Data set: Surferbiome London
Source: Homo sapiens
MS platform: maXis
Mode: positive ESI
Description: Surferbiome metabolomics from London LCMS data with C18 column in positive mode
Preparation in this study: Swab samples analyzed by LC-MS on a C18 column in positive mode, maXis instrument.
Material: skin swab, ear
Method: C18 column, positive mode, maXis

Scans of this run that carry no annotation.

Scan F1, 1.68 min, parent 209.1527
149.059[100]; 105.033[41]; 119.082[10]; 170.050[7]; 105.004[7]; 149.126[6]; 85.100[6]; 123.082[6]; 104.020[6]; 199.044[6]; 115.077[5]; 133.085[5]; 151.108[5]; 190.133[5]

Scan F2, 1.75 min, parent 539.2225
337.105[100]; 225.107[35]; 338.106[29]; 140.817[11]; 233.075[11]; 333.756[10]; 365.139[10]; 221.077[9]; 409.063[9]; 537.148[9]; 244.104[9]; 315.131[9]; 339.107[9]; 278.118[8]

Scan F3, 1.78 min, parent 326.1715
183.100[100]; 282.168[45]; 217.081[42]; 291.040[41]; 118.090[40]; 130.084[40]; 149.060[38]; 209.122[38]; 218.090[38]; 258.161[36]; 285.066[36]; 110.069[35]; 191.993[35]; 268.066[35]

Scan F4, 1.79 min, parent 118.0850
118.084[100]; 100.076[22]; 97.989[20]

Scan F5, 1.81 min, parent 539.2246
337.104[100]; 225.111[23]; 338.110[18]; 337.159[12]; 185.079[11]; 149.057[11]; 339.109[8]; 209.078[8]; 237.043[8]; 325.201[7]; 225.147[7]; 323.083[7]; 234.075[7]; 226.112[6]

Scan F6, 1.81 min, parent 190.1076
137.058[100]; 190.104[95]; 173.084[88]; 155.108[65]; 111.044[61]; 138.068[59]; 155.071[58]; 171.076[58]; 132.101[57]; 148.062[55]; 157.092[55]; 166.092[54]; 175.094[53]; 156.075[50]

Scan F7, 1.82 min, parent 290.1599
139.037[100]; 165.054[93]; 273.130[71]; 115.039[64]; 198.162[63]; 196.057[61]; 235.171[57]; 169.054[56]; 273.078[54]; 244.138[51]; 245.136[51]; 132.028[50]; 255.158[50]; 176.078[49]

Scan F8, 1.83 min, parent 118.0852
118.087[100]; 113.966[21]

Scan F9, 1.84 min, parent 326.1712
326.169[100]; 156.082[38]; 129.136[33]; 116.073[30]; 149.055[28]; 165.094[25]; 181.056[25]; 95.064[25]; 194.067[24]; 257.063[23]; 307.166[23]; 159.112[23]; 263.226[23]; 124.079[22]

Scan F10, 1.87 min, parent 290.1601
176.051[100]; 139.039[88]; 177.058[62]; 132.033[61]; 134.036[60]; 123.042[57]; 208.131[56]; 288.172[51]; 130.052[49]; 114.015[48]; 272.142[46]; 127.073[45]; 162.089[45]; 188.074[45]

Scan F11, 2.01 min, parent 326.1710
326.170[100]; 280.167[71]; 281.160[14]; 253.156[13]; 236.175[11]; 262.158[9]; 95.087[6]; 218.161[5]; 324.173[5]; 247.041[5]; 189.131[5]; 123.054[5]; 225.114[5]; 187.127[5]

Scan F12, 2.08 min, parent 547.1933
337.104[100]; 338.105[26]; 233.077[17]; 234.086[7]; 149.060[4]; 165.054[4]; 388.106[4]; 209.090[4]; 365.139[4]; 319.079[4]; 339.109[4]; 199.148[3]; 219.018[3]; 267.058[3]

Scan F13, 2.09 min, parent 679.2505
365.135[100]; 337.105[42]; 366.140[24]; 338.110[15]; 367.149[5]; 285.045[3]; 306.093[3]; 105.030[3]; 241.032[3]; 311.031[3]; 464.148[3]; 365.195[3]; 339.124[3]; 279.079[3]

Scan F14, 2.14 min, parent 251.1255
251.125[100]; 137.058[16]; 191.057[16]; 99.080[15]; 107.087[14]; 215.128[14]; 173.133[13]; 84.078[12]; 163.080[12]; 235.131[12]; 215.021[12]; 174.074[11]; 175.140[11]; 146.095[11]

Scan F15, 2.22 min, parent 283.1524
283.149[100]; 264.167[52]; 101.079[38]; 221.079[37]; 237.165[36]; 175.106[33]; 122.070[32]; 234.148[32]; 137.093[31]; 164.085[31]; 195.173[30]; 121.025[29]; 125.035[29]; 140.043[29]

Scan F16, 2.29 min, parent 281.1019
281.104[100]; 185.079[98]; 268.070[95]; 211.110[79]; 263.099[74]; 265.140[71]; 264.090[66]; 195.179[62]; 224.066[61]; 251.116[60]; 259.031[60]; 151.079[59]; 257.130[56]; 187.107[55]

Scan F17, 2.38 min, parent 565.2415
251.124[100]; 337.103[51]; 252.128[15]; 338.105[12]; 167.071[11]; 366.139[10]; 231.101[9]; 225.126[9]; 395.143[9]; 307.151[8]; 546.184[8]; 201.092[8]; 272.113[8]; 459.688[8]

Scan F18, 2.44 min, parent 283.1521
283.153[100]; 267.178[35]; 183.099[24]; 265.143[23]; 167.105[23]; 173.057[22]; 125.055[19]; 139.049[17]; 217.127[15]; 193.121[14]; 249.173[14]; 113.062[14]; 139.072[13]; 251.080[13]

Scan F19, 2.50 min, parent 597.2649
283.151[100]; 281.135[60]; 284.152[40]; 337.105[35]; 283.115[17]; 265.140[12]; 282.134[10]; 285.165[10]; 327.136[10]; 351.144[9]; 284.111[9]; 339.172[9]; 249.114[9]; 595.204[9]

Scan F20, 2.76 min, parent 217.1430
217.145[100]; 183.100[66]; 201.087[62]; 173.083[61]; 186.068[46]; 199.212[46]; 104.038[45]; 201.112[44]; 183.142[43]; 155.070[42]; 171.221[42]; 189.089[42]; 111.043[41]; 129.066[39]

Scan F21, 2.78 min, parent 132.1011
132.101[100]; 86.095[38]; 86.110[14]; 90.948[11]; 113.964[10]; 113.058[7]; 129.916[7]

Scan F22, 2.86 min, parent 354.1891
354.189[100]; 352.163[12]; 352.218[8]; 235.151[8]; 337.180[7]; 280.163[7]; 139.051[7]; 336.174[7]; 139.114[7]; 153.089[7]; 339.148[6]; 146.069[6]; 296.149[6]; 214.101[6]

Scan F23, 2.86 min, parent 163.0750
163.077[100]; 105.032[84]; 125.986[28]; 131.050[24]; 135.115[24]; 77.918[23]; 106.037[22]; 146.093[21]; 98.102[10]; 89.060[3]; 101.087[3]; 152.063[3]

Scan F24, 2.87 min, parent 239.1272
163.074[100]; 195.140[52]; 163.110[42]; 183.104[34]; 223.135[33]; 220.099[32]; 99.043[32]; 146.105[31]; 158.999[31]; 151.072[30]; 152.122[30]; 221.082[30]; 206.120[29]; 237.086[29]

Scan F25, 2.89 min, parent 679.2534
365.137[100]; 337.106[52]; 366.142[22]; 338.108[18]; 367.210[16]; 339.183[10]; 417.145[8]; 396.203[8]; 367.167[8]; 351.182[7]; 363.182[7]; 197.083[6]; 354.199[6]; 181.046[6]

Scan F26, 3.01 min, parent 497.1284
181.050[100]; 343.103[16]; 325.090[14]; 182.052[13]; 199.062[13]; 267.156[10]; 155.070[6]; 344.109[4]; 337.106[4]; 140.044[3]; 494.248[3]; 280.162[3]; 494.318[3]; 180.948[3]

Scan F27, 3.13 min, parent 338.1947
338.194[100]; 320.183[12]; 262.141[8]; 336.180[6]; 167.105[6]; 213.119[6]; 245.129[5]; 323.182[5]; 304.192[4]; 301.166[4]; 153.949[4]; 222.242[4]; 151.074[4]; 154.119[4]

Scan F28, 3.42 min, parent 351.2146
351.216[100]; 333.203[6]; 335.228[6]; 349.199[6]; 349.167[5]; 95.083[4]; 333.272[3]; 296.180[3]; 262.105[3]; 308.279[3]; 99.042[2]; 255.120[2]; 290.217[2]; 333.167[2]

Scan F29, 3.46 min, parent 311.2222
295.189[100]; 123.075[91]; 294.170[91]; 275.202[89]; 133.104[87]; 127.113[87]; 311.226[84]; 159.114[83]; 119.088[82]; 109.063[81]; 293.208[78]; 127.074[78]; 293.177[66]; 294.207[61]

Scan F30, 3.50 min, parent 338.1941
338.195[100]; 247.169[18]; 322.204[18]; 301.139[17]; 336.187[14]; 135.115[14]; 197.010[13]; 76.039[12]; 179.002[12]; 221.094[12]; 249.170[11]; 319.272[11]; 155.167[11]; 219.139[11]

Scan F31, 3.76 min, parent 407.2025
407.206[100]; 251.123[46]; 233.080[45]; 373.187[37]; 405.217[29]; 245.141[28]; 373.237[28]; 237.155[28]; 405.187[24]; 336.033[21]; 389.199[20]; 228.150[19]; 153.087[18]; 234.088[18]

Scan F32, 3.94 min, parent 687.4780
344.243[100]; 326.232[63]; 346.259[26]; 308.224[22]; 251.199[22]; 310.237[19]; 328.247[18]; 345.246[18]; 327.233[11]; 233.188[9]; 240.166[7]; 217.194[6]; 121.097[5]; 269.207[5]

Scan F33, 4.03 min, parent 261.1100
261.111[100]; 121.099[10]; 225.180[8]; 105.069[6]; 81.069[6]; 117.038[6]; 205.068[6]; 245.160[5]; 207.171[5]; 209.167[5]; 99.078[5]; 227.180[5]; 179.905[5]; 183.097[5]

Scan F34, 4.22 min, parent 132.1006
132.100[100]; 86.096[57]; 87.098[17]; 113.960[9]

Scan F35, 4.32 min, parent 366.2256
366.225[100]; 364.208[9]; 237.146[7]; 312.147[5]; 221.147[5]; 123.043[5]; 262.140[5]; 166.092[5]; 99.043[5]; 236.184[5]; 114.102[4]; 149.055[4]; 165.082[4]; 139.079[4]

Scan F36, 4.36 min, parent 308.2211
291.192[100]; 233.192[89]; 308.218[88]; 149.133[65]; 209.154[64]; 140.112[60]; 291.244[52]; 249.147[52]; 277.061[52]; 210.162[51]; 212.180[49]; 125.097[46]; 149.063[46]; 208.096[46]

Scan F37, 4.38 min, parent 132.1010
132.103[100]; 86.095[77]; 87.099[15]; 86.117[11]; 90.053[9]

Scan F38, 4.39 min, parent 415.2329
415.232[100]; 125.097[39]; 189.113[35]; 227.129[27]; 235.128[27]; 167.105[22]; 97.100[19]; 171.101[19]; 413.270[18]; 133.098[18]; 175.116[18]; 398.222[17]; 135.079[16]; 211.133[16]

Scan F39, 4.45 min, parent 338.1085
338.109[100]; 211.094[36]; 111.042[34]; 240.159[31]; 322.243[29]; 153.089[26]; 193.074[26]; 303.134[25]; 169.081[24]; 257.184[24]; 149.055[24]; 284.120[23]; 128.076[23]; 164.153[22]

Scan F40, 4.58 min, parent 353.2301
353.231[100]; 351.217[25]; 337.213[13]; 153.126[13]; 123.118[12]; 240.160[11]; 315.196[11]; 227.174[10]; 137.059[10]; 81.028[9]; 313.057[9]; 291.122[9]; 109.103[9]; 113.058[9]

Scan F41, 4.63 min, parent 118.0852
118.084[100]; 118.060[15]; 118.235[10]

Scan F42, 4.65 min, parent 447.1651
149.059[100]; 149.022[46]; 193.087[35]; 237.075[20]; 89.058[18]; 429.247[16]; 227.126[14]; 105.032[13]; 150.063[12]; 194.088[10]; 341.104[9]; 241.143[8]; 259.157[6]; 203.127[6]

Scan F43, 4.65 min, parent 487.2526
485.121[100]; 469.241[64]; 227.126[60]; 245.136[45]; 137.097[26]; 485.203[25]; 189.112[25]; 470.235[19]; 135.078[18]; 251.126[18]; 452.234[18]; 171.102[17]; 91.051[17]; 453.273[16]

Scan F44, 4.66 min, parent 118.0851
118.084[100]; 82.225[21]; 82.346[2]

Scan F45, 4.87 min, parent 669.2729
669.272[100]; 549.229[20]; 489.199[16]; 609.254[16]; 337.105[14]; 666.352[14]; 550.237[13]; 667.363[11]; 339.157[11]; 289.181[10]; 369.162[9]; 143.105[9]; 429.186[9]; 610.260[9]

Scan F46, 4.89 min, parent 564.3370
561.334[100]; 341.193[65]; 369.226[65]; 562.353[57]; 153.091[54]; 373.216[44]; 227.131[43]; 547.309[36]; 329.171[34]; 251.126[34]; 189.112[33]; 233.120[32]; 411.280[32]; 355.207[31]

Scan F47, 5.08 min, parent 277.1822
233.135[100]; 139.147[83]; 105.068[77]; 178.074[75]; 277.181[74]; 115.079[69]; 191.094[63]; 261.185[63]; 166.112[62]; 93.068[61]; 159.114[60]; 117.071[59]; 195.065[55]; 204.195[53]

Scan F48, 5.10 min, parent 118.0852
118.085[100]; 83.590[34]; 91.054[29]; 90.099[24]

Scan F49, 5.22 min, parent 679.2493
365.138[100]; 337.104[52]; 366.140[22]; 335.226[10]; 676.395[9]; 184.075[9]; 338.107[9]; 657.431[9]; 367.206[8]; 415.234[8]; 660.370[8]; 259.166[8]; 367.135[8]; 526.118[7]

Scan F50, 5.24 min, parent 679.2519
365.135[100]; 337.104[52]; 366.139[24]; 677.380[13]; 338.109[12]; 677.323[10]; 211.094[8]; 195.108[6]; 677.443[6]; 415.223[6]; 167.111[6]; 606.338[6]; 676.353[6]; 377.201[6]

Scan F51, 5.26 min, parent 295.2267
97.096[100]; 271.142[100]; 153.124[96]; 165.124[83]; 121.097[80]; 189.117[77]; 283.336[76]; 268.261[75]; 263.161[68]; 97.065[65]; 236.172[64]; 262.136[62]; 284.163[60]; 125.101[59]

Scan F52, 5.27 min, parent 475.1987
473.302[100]; 268.264[72]; 206.045[52]; 269.267[19]; 335.304[10]; 475.203[7]; 163.074[7]; 336.308[7]; 149.021[6]; 207.047[5]; 149.055[4]; 208.038[4]; 473.372[3]; 261.126[3]

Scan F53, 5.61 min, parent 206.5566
105.033[100]; 204.057[80]; 149.077[77]; 195.131[75]; 106.069[63]; 125.139[61]; 95.087[55]; 150.115[52]; 187.113[52]; 104.044[51]; 147.118[51]; 182.968[50]; 160.988[49]; 195.050[49]

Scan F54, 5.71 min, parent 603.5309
302.269[100]; 226.216[99]; 337.104[40]; 227.127[37]; 294.206[35]; 227.217[23]; 583.346[21]; 413.255[21]; 399.237[20]; 585.363[18]; 149.056[17]; 567.317[15]; 415.232[15]; 601.310[15]

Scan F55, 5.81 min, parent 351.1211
351.122[100]; 335.277[9]; 349.197[8]; 333.302[8]; 195.121[7]; 180.190[7]; 151.092[6]; 293.207[6]; 334.319[6]; 232.072[6]; 141.124[6]; 89.057[6]; 162.104[5]; 137.091[5]

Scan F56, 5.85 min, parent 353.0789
91.052[100]; 351.125[99]; 163.111[94]; 353.079[87]; 331.191[63]; 254.143[61]; 127.093[59]; 273.134[59]; 118.082[58]; 99.079[56]; 336.276[55]; 178.136[53]; 293.210[53]; 123.935[52]

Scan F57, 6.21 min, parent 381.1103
381.110[100]; 303.250[38]; 379.290[17]; 175.145[14]; 322.315[13]; 159.114[12]; 305.298[12]; 318.994[12]; 151.074[11]; 133.099[11]; 189.109[11]; 230.008[11]; 305.253[11]; 201.170[10]

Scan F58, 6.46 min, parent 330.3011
254.248[100]; 149.060[49]; 330.299[30]; 255.252[23]; 120.101[18]; 105.033[7]; 102.088[3]; 315.120[3]; 312.285[2]; 243.815[2]; 175.148[2]

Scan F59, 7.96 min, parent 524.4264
524.428[100]; 522.411[52]; 485.362[9]; 133.084[9]; 297.277[8]; 467.353[6]; 509.403[6]; 135.121[5]; 407.330[5]; 489.356[5]; 521.343[4]; 327.202[4]; 95.082[4]; 151.111[4]

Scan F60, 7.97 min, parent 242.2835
224.202[100]; 149.093[96]; 201.968[96]; 128.061[88]; 131.090[85]; 226.186[82]; 225.150[73]; 123.082[70]; 215.204[60]; 113.151[34]; 226.063[25]; 151.103[22]; 194.951[9]; 233.008[9]

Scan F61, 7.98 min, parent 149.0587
149.059[100]; 116.972[34]; 105.034[31]; 120.952[18]; 118.967[13]

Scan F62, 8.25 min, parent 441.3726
441.374[100]; 310.316[20]; 147.113[17]; 439.350[15]; 331.261[14]; 423.360[13]; 308.296[13]; 119.081[11]; 233.236[11]; 143.064[11]; 183.154[10]; 423.124[10]; 233.082[9]; 121.101[9]

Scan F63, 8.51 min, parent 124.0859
124.086[100]; 84.992[8]; 89.124[5]

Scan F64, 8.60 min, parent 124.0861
124.085[100]; 108.060[4]; 86.914[3]; 106.065[3]; 102.984[3]

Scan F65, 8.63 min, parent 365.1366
365.138[100]; 363.175[1]; 363.243[1]; 231.817[1]; 361.242[1]; 163.070[1]; 133.102[1]; 90.876[1]; 164.090[1]; 226.264[1]; 243.106[1]; 299.023[1]; 272.002[1]; 338.303[1]

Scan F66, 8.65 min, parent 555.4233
555.422[100]; 552.467[31]; 271.148[13]; 535.455[12]; 553.463[12]; 111.078[11]; 277.249[9]; 158.075[8]; 295.187[8]; 125.973[8]; 523.413[7]; 553.379[7]; 79.059[7]; 313.201[7]

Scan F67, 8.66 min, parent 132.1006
132.100[100]; 86.095[31]; 120.023[11]; 87.098[9]; 111.017[9]

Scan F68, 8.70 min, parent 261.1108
261.111[100]; 123.082[34]; 139.070[24]; 109.101[21]; 218.084[21]; 251.939[18]; 243.160[18]; 167.106[17]; 211.130[12]; 209.144[5]

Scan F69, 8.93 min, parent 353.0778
351.212[100]; 353.077[27]; 350.856[25]; 303.307[24]; 165.107[23]; 103.077[22]; 161.818[22]; 284.968[22]; 318.223[22]; 211.043[21]; 85.098[20]; 175.135[18]; 335.181[18]; 231.115[18]

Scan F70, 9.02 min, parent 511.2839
142.937[100]; 511.283[23]; 378.371[11]; 490.458[9]; 211.132[8]; 210.123[6]; 115.075[6]; 333.302[6]; 158.088[6]; 227.126[6]; 109.098[6]; 173.133[6]; 193.118[6]; 144.944[6]

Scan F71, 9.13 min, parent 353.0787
351.215[100]; 353.076[87]; 99.043[32]; 173.146[32]; 101.059[31]; 151.123[31]; 186.062[26]; 153.005[23]; 110.055[22]; 177.124[21]; 228.199[18]; 271.124[18]; 351.120[15]; 351.280[15]

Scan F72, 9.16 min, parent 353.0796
351.213[100]; 353.079[77]; 149.055[45]; 172.091[33]; 195.128[33]; 211.132[32]; 177.068[31]; 334.298[31]; 336.240[28]; 334.242[24]; 351.299[24]; 248.198[23]; 294.182[23]; 333.198[23]

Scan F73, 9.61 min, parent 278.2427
278.244[100]; 233.174[45]; 191.120[18]; 204.132[17]; 117.092[16]; 205.140[14]; 155.116[12]; 218.153[12]; 234.176[11]; 95.099[10]; 193.139[9]; 192.125[8]; 125.159[8]; 165.098[8]

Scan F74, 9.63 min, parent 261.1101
261.110[100]; 111.080[14]; 169.962[14]; 162.099[11]; 176.067[8]; 207.137[8]; 227.174[7]; 256.312[6]; 158.959[2]

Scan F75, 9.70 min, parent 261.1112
201.142[100]; 92.003[97]; 204.172[95]; 190.105[89]; 113.056[84]; 207.143[84]; 228.266[82]; 90.975[76]; 228.122[76]; 176.131[73]; 245.179[73]; 149.092[71]; 219.121[71]; 227.162[71]

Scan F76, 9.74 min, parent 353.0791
351.216[100]; 353.076[51]; 151.091[36]; 308.152[29]; 293.173[28]; 232.198[27]; 351.390[27]; 87.975[26]; 147.014[26]; 99.114[25]; 226.955[25]; 173.151[23]; 351.131[23]; 320.148[23]

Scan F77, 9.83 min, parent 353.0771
351.216[100]; 353.078[79]; 351.172[28]; 105.034[25]; 334.325[24]; 90.979[22]; 217.077[21]; 275.193[21]; 158.962[21]; 351.131[21]; 226.943[19]; 125.097[18]; 233.080[18]; 173.117[17]

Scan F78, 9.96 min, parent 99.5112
97.009[100]; 98.006[39]; 88.003[36]; 87.001[28]; 77.998[26]; 79.998[12]; 89.002[11]; 82.067[11]; 76.931[10]; 80.992[8]

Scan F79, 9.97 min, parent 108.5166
96.010[100]; 87.003[91]; 98.013[77]; 107.015[29]; 96.024[26]; 90.942[23]; 98.916[10]; 98.117[7]

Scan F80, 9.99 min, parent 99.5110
87.002[100]; 97.009[56]; 96.007[38]; 88.002[20]; 98.005[18]; 89.001[17]; 77.996[16]; 88.020[9]; 79.014[7]; 89.019[6]; 92.947[6]; 97.977[6]; 79.002[6]

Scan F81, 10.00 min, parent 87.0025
87.003[100]; 76.997[47]; 74.937[35]
